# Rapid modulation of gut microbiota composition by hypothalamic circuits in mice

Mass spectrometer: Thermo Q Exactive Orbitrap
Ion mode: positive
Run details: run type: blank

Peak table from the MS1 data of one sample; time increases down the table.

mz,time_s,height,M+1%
252.973,1432,5.0e4,-
238.907,1432,4.7e4,-
330.915,1432,4.3e4,-
160.985,1432,3.1e4,-
351.901,1432,2.9e4,-
252.923,1432,2.8e4,-
156.991,1432,2.6e4,-
134.081,1432,2.4e4,-
254.968,1432,2.3e4,-
153.102,1432,2.1e4,-
315.929,1432,2.1e4,-
144.988,1432,2.0e4,-
205.969,1432,2.0e4,-
166.999,1432,1.8e4,-
347.905,1432,1.7e4,-
296.924,1432,1.7e4,-
155.118,1432,1.7e4,-
244.940,1432,1.6e4,-
375.888,1432,1.6e4,-
306.894,1432,1.6e4,-
203.991,1432,1.6e4,-
270.947,1432,1.5e4,-
323.884,1432,1.5e4,-
314.943,1432,1.5e4,-
167.107,1432,1.4e4,-
114.055,1432,1.3e4,-
374.866,1432,1.2e4,-
170.129,1435,2.1e4,-
124.089,1435,1.4e4,-
378.862,1435,1.4e4,-
95.036,1435,1.3e4,-
81.051,1438,1.4e4,-
213.952,1441,1.5e4,-
123.100,1441,1.5e4,-
254.979,1441,1.4e4,-
160.097,1441,1.3e4,-
152.100,1441,1.3e4,-
320.887,1441,1.2e4,-
122.060,1441,1.1e4,-
124.112,1441,1.1e4,-
